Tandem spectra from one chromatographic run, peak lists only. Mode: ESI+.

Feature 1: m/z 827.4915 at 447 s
MZ: 103.859 178.936 184.073 229.143 315.194 347.707 519.292 533.274 535.286 632.610 747.546 747.667 809.471 827.491
Rel. Int.: 28 26 134 44 40 34 79 137 157 28 43 35 36 999

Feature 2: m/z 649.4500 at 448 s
MZ: 131.107 177.088 193.120 207.099 223.130 253.141 269.172 283.152 299.182 369.223
Rel. Int.: 45 833 328 478 999 579 94 44 88 45

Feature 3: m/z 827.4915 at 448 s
MZ: 184.074 242.957 292.116 432.423 519.294 527.582 533.271 535.286 547.054 809.480 827.492
Rel. Int.: 84 24 24 26 92 30 120 174 22 41 999

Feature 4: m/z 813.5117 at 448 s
MZ: 86.097 184.073 185.077 335.257 335.289 519.292 535.287 599.054 813.513
Rel. Int.: 55 999 132 50 50 145 92 41 580

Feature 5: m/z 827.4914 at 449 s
MZ: 114.115 132.110 184.073 270.161 315.194 328.755 331.187 380.857 439.082 519.293 533.271 535.291 682.047 773.585 809.482 815.106 827.492
Rel. Int.: 24 25 125 27 39 26 36 31 29 81 107 165 32 29 59 27 999

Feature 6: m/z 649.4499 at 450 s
MZ: 131.107 177.088 193.120 207.099 223.130 253.141 269.172 283.151 299.182 369.224
Rel. Int.: 56 893 346 511 999 614 86 42 79 47

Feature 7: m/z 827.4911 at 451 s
MZ: 61.983 91.124 131.961 184.073 229.145 270.270 315.128 315.192 331.187 519.292 533.272 535.291 550.295 809.478 827.492
Rel. Int.: 26 36 33 208 39 35 38 48 41 174 80 140 40 62 999

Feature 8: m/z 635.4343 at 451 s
MZ: 131.107 163.073 177.088 179.104 193.120 207.099 209.115 213.073 223.108 223.130 239.126 251.125 253.141 255.156 269.174 285.167 293.171 369.225
Rel. Int.: 70 199 999 306 351 423 93 54 45 909 232 46 381 51 45 57 50 40

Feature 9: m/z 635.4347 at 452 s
MZ: 131.107 163.073 177.088 179.104 193.120 207.099 209.114 223.130 239.125 251.124 253.141 255.157 285.167 325.198
Rel. Int.: 70 249 999 289 353 421 92 814 192 52 360 57 62 52

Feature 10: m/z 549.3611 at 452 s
MZ: 131.107 135.081 163.073 177.088 179.104 193.120 207.099 209.115 223.130 239.125 251.125 253.141 269.136 283.151 315.178 369.226
Rel. Int.: 46 49 330 999 96 97 876 123 474 246 40 759 141 119 110 48

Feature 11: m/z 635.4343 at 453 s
MZ: 59.050 131.107 163.073 177.088 179.104 193.120 207.099 209.115 213.073 223.130 239.125 253.141 255.156 325.197 369.226
Rel. Int.: 44 55 181 999 309 371 476 107 51 937 162 357 49 48 40

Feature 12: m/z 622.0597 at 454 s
MZ: 163.074 177.088 179.104 193.121 224.132 225.110 291.197 313.273 512.949 522.771
Rel. Int.: 58 129 126 81 63 66 89 67 999 57

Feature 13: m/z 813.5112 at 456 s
MZ: 184.073 185.076 519.290 535.288 621.714 747.395 813.513
Rel. Int.: 604 70 225 261 26 57 999

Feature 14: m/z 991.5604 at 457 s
MZ: 106.985 147.044 293.938 314.321 681.346 701.216 713.333 829.511 893.489 991.560
Rel. Int.: 9 22 11 10 119 14 117 24 39 999

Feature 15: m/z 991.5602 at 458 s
MZ: 142.123 147.044 309.868 452.299 681.345 713.337 745.936 829.513 893.485 991.560
Rel. Int.: 6 12 10 9 101 129 9 37 27 999

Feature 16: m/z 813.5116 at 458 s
MZ: 184.073 185.077 519.293 535.289 746.216 813.512
Rel. Int.: 524 69 250 178 32 999

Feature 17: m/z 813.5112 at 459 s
MZ: 184.073 185.077 335.258 519.294 535.288 813.513
Rel. Int.: 667 83 27 287 193 999

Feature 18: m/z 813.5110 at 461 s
MZ: 85.029 184.073 185.077 317.209 519.294 535.288 813.512
Rel. Int.: 32 722 72 29 347 175 999

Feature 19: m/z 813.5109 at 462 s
MZ: 184.073 185.077 335.258 519.293 535.288 813.512
Rel. Int.: 421 50 23 289 167 999

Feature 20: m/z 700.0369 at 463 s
MZ: 184.073 572.914 590.926 604.942 618.958 636.968
Rel. Int.: 199 59 999 259 342 216

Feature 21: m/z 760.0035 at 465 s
MZ: 184.073 185.077 602.872 604.852 620.883 632.881 650.893 664.910 678.924
Rel. Int.: 999 142 64 49 42 256 179 119 705

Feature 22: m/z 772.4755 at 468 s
MZ: 137.060 184.073 249.185 277.180 295.190 337.274 351.217 613.446 631.457 754.462 772.471
Rel. Int.: 44 116 65 564 72 161 92 999 256 88 68

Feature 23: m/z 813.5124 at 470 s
MZ: 81.071 95.086 119.086 184.074 185.077 317.211 335.258 519.293 519.372 535.288 813.512
Rel. Int.: 15 11 11 198 27 15 15 255 14 233 999

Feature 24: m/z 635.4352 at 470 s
MZ: 59.050 177.088 193.120 207.099 223.130 253.141 269.172 283.151 295.188 299.181 325.200 341.230 371.241
Rel. Int.: 55 999 222 593 679 542 70 64 214 66 118 44 80

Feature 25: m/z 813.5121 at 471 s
MZ: 184.073 185.076 243.084 317.209 519.219 519.294 535.288 651.460 813.512
Rel. Int.: 204 26 14 12 11 168 257 11 999

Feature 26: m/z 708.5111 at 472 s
MZ: 162.076 177.088 180.087 184.074 439.203 495.266 551.329 607.391 663.454
Rel. Int.: 82 49 44 370 147 935 999 989 557

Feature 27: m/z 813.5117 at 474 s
MZ: 97.029 184.073 185.077 519.293 535.288 813.512
Rel. Int.: 18 320 51 135 281 999

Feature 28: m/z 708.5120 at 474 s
MZ: 162.076 184.073 439.202 495.194 495.267 551.329 607.391 663.454
Rel. Int.: 41 403 133 45 877 999 854 565

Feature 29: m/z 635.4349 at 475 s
MZ: 59.050 131.107 163.073 177.088 179.104 193.120 207.099 209.115 223.130 239.125 253.141 255.156 325.199 369.226
Rel. Int.: 49 61 229 999 328 311 362 114 720 162 390 53 45 42

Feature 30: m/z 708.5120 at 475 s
MZ: 184.073 439.205 495.266 551.329 607.391 663.347 663.454
Rel. Int.: 440 111 753 999 742 45 528

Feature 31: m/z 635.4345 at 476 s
MZ: 59.050 131.107 163.073 177.088 179.104 193.120 207.099 209.114 223.130 239.125 253.141 255.156 285.167 325.198 369.224
Rel. Int.: 41 57 230 999 293 298 368 117 761 232 366 61 44 44 41

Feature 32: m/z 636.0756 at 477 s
MZ: 131.107 163.073 177.088 178.092 179.104 180.107 184.074 193.120 194.124 207.099 208.102 209.115 223.130 224.133 239.125 240.127 251.125 253.141 254.143 255.157 285.166 325.198 484.919 498.934 512.949 554.997 558.989
Rel. Int.: 46 218 856 149 294 65 518 303 54 308 57 106 756 187 276 70 47 251 87 50 48 54 51 999 495 212 52

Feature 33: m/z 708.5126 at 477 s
MZ: 184.074 439.205 495.267 551.245 551.329 607.392 663.349 663.454
Rel. Int.: 478 173 861 59 999 849 41 595

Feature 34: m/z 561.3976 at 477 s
MZ: 177.088 193.120 207.099 223.130 253.141 295.188 325.198 371.240 413.287
Rel. Int.: 999 175 451 258 214 297 163 168 87

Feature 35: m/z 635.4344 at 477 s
MZ: 131.107 163.073 177.055 177.088 179.104 193.120 207.099 209.114 223.130 239.125 253.141 255.156 285.167 339.215 453.342 498.936 512.948
Rel. Int.: 46 232 113 965 410 301 399 138 999 399 364 80 101 66 42 151 74

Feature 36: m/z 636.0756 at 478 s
MZ: 87.037 163.073 177.054 177.088 179.104 184.074 207.100 223.131 253.142 428.105 495.404 498.933 505.857 512.950 516.226
Rel. Int.: 42 59 68 149 56 999 76 112 83 44 50 661 42 309 124

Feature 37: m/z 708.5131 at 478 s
MZ: 179.104 184.074 185.077 193.120 439.204 495.266 551.329 607.391 663.454
Rel. Int.: 48 448 41 44 136 880 999 916 572

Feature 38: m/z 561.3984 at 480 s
MZ: 177.055 177.088 193.120 207.099 223.130 253.141 283.151 337.234 367.245 413.287
Rel. Int.: 131 999 122 450 307 335 65 46 146 120

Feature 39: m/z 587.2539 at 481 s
MZ: 98.985 135.081 155.047 193.120 211.109 227.083
Rel. Int.: 871 178 171 46 60 999

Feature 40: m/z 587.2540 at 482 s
MZ: 98.985 135.081 155.047 161.096 193.120 211.110 227.083
Rel. Int.: 999 147 220 117 124 94 780

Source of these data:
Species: Quercus velutina
Mass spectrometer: Orbitrap Fusion
Study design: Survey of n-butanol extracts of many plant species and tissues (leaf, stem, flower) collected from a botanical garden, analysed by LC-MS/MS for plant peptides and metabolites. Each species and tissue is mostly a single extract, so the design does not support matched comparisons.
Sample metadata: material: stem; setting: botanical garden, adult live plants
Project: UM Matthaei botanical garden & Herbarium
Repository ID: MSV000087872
